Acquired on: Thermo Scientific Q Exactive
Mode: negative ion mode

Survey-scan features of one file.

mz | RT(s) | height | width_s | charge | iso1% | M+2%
317.160 | 75 | 3.0e5 | 9 | - | - | -
201.113 | 75 | 2.8e5 | 9 | - | - | -
333.156 | 75 | 2.6e5 | 7 | - | - | -
309.171 | 75 | 2.4e5 | 5 | - | - | -
239.129 | 75 | 2.4e5 | 9 | - | - | -
276.127 | 75 | 2.4e5 | 3 | - | - | -
331.176 | 75 | 2.0e5 | 7 | - | - | -
347.171 | 75 | 1.8e5 | 7 | - | - | -
303.145 | 75 | 1.8e5 | 9 | - | - | -
183.066 | 75 | 1.7e5 | 12 | - | - | -
227.129 | 75 | 1.6e5 | 9 | - | - | -
271.119 | 75 | 1.6e5 | 8 | - | - | -
327.254 | 75 | 1.6e5 | 3 | - | - | -
241.108 | 75 | 1.4e5 | 10 | - | - | -
247.119 | 75 | 1.4e5 | 10 | - | - | -
236.105 | 75 | 1.3e5 | 7 | - | - | -
391.197 | 75 | 1.2e5 | 11 | - | - | -
285.134 | 75 | 1.2e5 | 8 | - | - | -
241.181 | 75 | 1.1e5 | 6 | - | - | -
307.140 | 75 | 1.1e5 | 9 | - | - | -
213.113 | 75 | 1.1e5 | 9 | - | - | -
405.213 | 75 | 1.0e5 | 10 | - | - | -
351.166 | 75 | 1.0e5 | 7 | - | - | -
171.066 | 75 | 3.9e5 | 11 | - | - | -
159.939 | 75 | 3.8e5 | 7 | - | - | -
273.134 | 75 | 3.7e5 | 9 | - | - | -
93.035 | 75 | 3.3e5 | 11 | - | - | -
257.139 | 75 | 2.6e5 | 9 | - | - | -
269.139 | 75 | 2.3e5 | 9 | - | - | -
335.171 | 75 | 2.2e5 | 9 | - | - | -
253.145 | 75 | 2.1e5 | 10 | - | - | -
229.108 | 75 | 2.1e5 | 8 | - | - | -
275.150 | 75 | 2.1e5 | 10 | - | - | -
191.092 | 75 | 2.0e5 | 9 | - | - | -
349.187 | 75 | 2.0e5 | 9 | - | - | -
315.181 | 75 | 1.8e5 | 6 | - | - | -
241.145 | 75 | 1.6e5 | 8 | - | - | -
287.150 | 75 | 1.5e5 | 9 | - | - | -
215.129 | 75 | 1.4e5 | 8 | - | - | -
329.191 | 75 | 1.4e5 | 9 | - | - | -
161.936 | 75 | 1.3e5 | 8 | - | - | -
261.134 | 75 | 1.3e5 | 10 | - | - | -
162.020 | 75 | 1.2e5 | 13 | - | - | -
173.045 | 76 | 3.6e5 | 9 | - | - | -
203.092 | 76 | 3.5e5 | 9 | - | - | -
138.988 | 76 | 2.4e5 | 10 | - | - | -
275.114 | 76 | 2.2e5 | 9 | - | - | -
231.124 | 76 | 1.5e5 | 8 | - | - | -
229.144 | 76 | 1.2e5 | 9 | - | - | -
197.082 | 76 | 1.2e5 | 7 | - | - | -
114.934 | 76 | 1.0e5 | 5 | - | - | -
182.920 | 76 | 1.0e5 | 5 | - | - | -
163.040 | 76 | 9.8e4 | 10 | - | - | -
156.912 | 76 | 9.5e4 | 6 | - | - | -
227.092 | 76 | 9.3e4 | 8 | - | - | -
219.124 | 76 | 8.9e4 | 7 | - | - | -
139.076 | 76 | 8.4e4 | 10 | - | - | -
156.001 | 76 | 7.7e4 | 16 | - | - | -
123.009 | 76 | 7.5e4 | 5 | - | - | -
156.945 | 76 | 7.3e4 | 3 | - | - | -
245.103 | 76 | 3.2e5 | 10 | - | - | -
289.129 | 76 | 3.1e5 | 9 | - | - | -
136.862 | 76 | 3.0e5 | 18 | - | - | -
456.182 | 76 | 3.0e5 | 8 | 1 | 25 | -
138.860 | 76 | 1.9e5 | 5 | - | - | -
315.145 | 76 | 1.8e5 | 7 | - | - | -
220.996 | 76 | 1.5e5 | 13 | - | - | -
256.996 | 76 | 1.3e5 | 8 | - | - | -
130.059 | 76 | 1.2e5 | 10 | - | - | -
257.103 | 76 | 1.2e5 | 8 | - | - | -
92.034 | 76 | 1.1e5 | 14 | - | - | -
125.061 | 76 | 1.1e5 | 10 | - | - | -
179.919 | 76 | 1.0e5 | 5 | - | - | -
172.106 | 76 | 8.2e4 | 10 | - | - | -
125.036 | 76 | 8.0e4 | 15 | - | - | -
160.070 | 76 | 7.0e4 | 6 | - | - | -
412.192 | 77 | 2.2e5 | 10 | - | - | -
182.922 | 77 | 2.2e5 | 5 | - | - | -
283.029 | 77 | 2.1e5 | 10 | - | - | -
94.972 | 77 | 2.0e5 | 16 | - | - | -
263.012 | 77 | 1.9e5 | 9 | - | - | -
130.051 | 77 | 1.4e5 | 16 | - | - | -
328.984 | 77 | 1.2e5 | 8 | - | - | -
110.976 | 77 | 1.1e5 | 8 | - | - | -
146.046 | 77 | 9.7e4 | 8 | - | - | -
130.061 | 77 | 9.4e4 | 16 | - | - | -
186.077 | 77 | 8.5e4 | 7 | - | - | -
314.946 | 77 | 8.1e4 | 9 | - | - | -
140.072 | 77 | 8.0e4 | 15 | - | - | -
173.082 | 78 | 3.3e5 | 10 | - | - | -
127.997 | 78 | 2.5e5 | 15 | - | - | -
153.982 | 78 | 2.2e5 | 8 | - | - | -
387.026 | 78 | 1.3e5 | 6 | - | - | -
161.045 | 78 | 1.1e5 | 16 | - | - | -
316.979 | 78 | 1.1e5 | 8 | - | - | -
166.014 | 78 | 1.1e5 | 13 | - | - | -
286.974 | 78 | 1.0e5 | 5 | - | - | -
152.035 | 78 | 9.7e4 | 14 | - | - | -
484.213 | 78 | 9.1e4 | 6 | - | - | -
273.098 | 78 | 8.2e4 | 8 | - | - | -
124.040 | 78 | 7.9e4 | 10 | - | - | -
157.872 | 78 | 3.5e5 | 9 | - | - | -
219.087 | 78 | 2.5e5 | 9 | - | - | -
103.957 | 78 | 2.1e5 | 8 | - | - | -
133.051 | 78 | 2.0e5 | 9 | - | - | -
381.009 | 78 | 1.7e5 | 8 | - | - | -
143.035 | 78 | 1.4e5 | 8 | - | - | -
159.869 | 78 | 1.4e5 | 8 | - | - | -
345.016 | 78 | 1.3e5 | 8 | - | - | -
239.033 | 78 | 1.1e5 | 9 | - | - | -
172.098 | 78 | 1.1e5 | 9 | - | - | -
184.919 | 78 | 1.0e5 | 4 | - | - | -
127.015 | 78 | 9.9e4 | 7 | - | - | -
153.017 | 78 | 9.8e4 | 11 | - | - | -
275.046 | 78 | 8.7e4 | 6 | - | - | -
142.051 | 78 | 8.6e4 | 16 | - | - | -
108.046 | 78 | 7.5e4 | 15 | - | - | -
164.072 | 78 | 7.4e4 | 12 | - | - | -
139.040 | 78 | 7.1e4 | 12 | - | - | -
238.994 | 78 | 6.6e4 | 6 | - | - | -
433.050 | 78 | 6.3e4 | 5 | - | - | -
155.035 | 78 | 6.3e4 | 10 | - | - | -
494.074 | 78 | 5.9e4 | 3 | - | - | -
236.971 | 79 | 3.9e5 | 12 | - | - | -
454.188 | 79 | 3.5e5 | 9 | - | - | -
117.019 | 79 | 2.7e5 | 29 | - | - | -
187.061 | 79 | 2.6e5 | 9 | - | - | -
147.066 | 79 | 2.3e5 | 8 | - | - | -
173.956 | 79 | 2.2e5 | 6 | - | - | -
235.974 | 79 | 1.6e5 | 12 | - | - | -
158.989 | 79 | 1.5e5 | 17 | - | - | -
116.044 | 79 | 1.4e5 | 30 | - | - | -
173.118 | 79 | 1.4e5 | 13 | - | - | -
144.067 | 79 | 1.3e5 | 12 | - | - | -
171.848 | 79 | 1.2e5 | 3 | - | - | -
169.051 | 79 | 1.1e5 | 9 | - | - | -
144.916 | 79 | 9.8e4 | 5 | - | - | -
146.054 | 79 | 9.2e4 | 7 | - | - | -
144.992 | 79 | 9.0e4 | 9 | - | - | -
203.056 | 79 | 8.7e4 | 9 | - | - | -
108.022 | 79 | 7.6e4 | 11 | - | - | -
96.009 | 79 | 5.6e4 | 6 | - | - | -
149.945 | 79 | 3.4e5 | 7 | - | - | -
167.851 | 79 | 3.2e5 | 4 | - | - | -
84.951 | 79 | 3.1e5 | 8 | - | - | -
133.992 | 79 | 2.5e5 | 8 | - | - | -
126.936 | 79 | 2.4e5 | 9 | - | - | -
158.082 | 79 | 1.7e5 | 10 | - | - | -
135.971 | 79 | 1.2e5 | 10 | - | - | -
115.921 | 79 | 1.2e5 | 9 | - | - | -
72.993 | 79 | 1.2e5 | 10 | - | - | -
110.036 | 79 | 1.1e5 | 14 | - | - | -
180.812 | 79 | 1.1e5 | 4 | - | - | -
110.025 | 79 | 1.1e5 | 13 | - | - | -
74.024 | 79 | 8.0e4 | 20 | - | - | -
172.040 | 79 | 8.0e4 | 14 | - | - | -
201.822 | 79 | 7.9e4 | 3 | - | - | -
817.579 | 79 | 6.3e4 | 6 | - | - | -
124.984 | 79 | 6.2e4 | 4 | - | - | -
143.991 | 80 | 3.4e5 | 8 | - | - | -
90.028 | 80 | 1.3e5 | 9 | - | - | -
180.813 | 80 | 9.2e4 | 3 | - | - | -
135.051 | 80 | 7.8e4 | 12 | - | - | -
116.907 | 80 | 6.8e4 | 7 | - | - | -
153.056 | 80 | 6.6e4 | 13 | - | - | -
77.015 | 80 | 6.3e4 | 14 | - | - | -
221.082 | 80 | 6.2e4 | 4 | - | - | -
159.030 | 80 | 3.7e5 | 8 | - | - | -
157.871 | 80 | 2.2e5 | 12 | - | - | -
116.935 | 80 | 2.2e5 | 15 | - | - | -
115.004 | 80 | 2.2e5 | 10 | - | - | -
116.035 | 80 | 2.0e5 | 15 | - | - | -
189.077 | 80 | 2.0e5 | 9 | - | - | -
200.986 | 80 | 1.9e5 | 10 | - | - | -
128.933 | 80 | 1.6e5 | 9 | - | - | -
192.049 | 80 | 1.6e5 | 9 | - | - | -
202.029 | 80 | 1.4e5 | 12 | - | - | -
128.045 | 80 | 1.3e5 | 14 | - | - | -
131.035 | 80 | 1.3e5 | 24 | - | - | -
207.139 | 80 | 1.3e5 | 10 | - | - | -
232.975 | 80 | 1.2e5 | 12 | - | - | -
142.917 | 80 | 1.2e5 | 5 | - | - | -
216.106 | 80 | 9.8e4 | 3 | - | - | -
164.042 | 80 | 8.7e4 | 7 | - | - | -
111.009 | 80 | 8.6e4 | 10 | - | - | -
168.067 | 80 | 8.4e4 | 29 | - | - | -
178.051 | 80 | 8.4e4 | 12 | - | - | -
166.051 | 80 | 8.2e4 | 13 | - | - | -
118.030 | 80 | 8.1e4 | 17 | - | - | -
174.987 | 80 | 7.0e4 | 4 | - | - | -
76.012 | 80 | 6.5e4 | 15 | - | - | -
84.022 | 80 | 4.8e4 | 8 | - | - | -
202.091 | 81 | 3.8e5 | 10 | - | - | -
144.045 | 81 | 2.7e5 | 12 | - | - | -
314.975 | 81 | 2.3e5 | 10 | - | - | -
333.091 | 81 | 1.9e5 | 11 | - | - | -
183.005 | 81 | 1.6e5 | 15 | - | - | -
514.284 | 81 | 1.5e5 | 17 | - | - | -
112.015 | 81 | 1.0e5 | 10 | - | - | -
182.009 | 81 | 8.9e4 | 9 | - | - | -
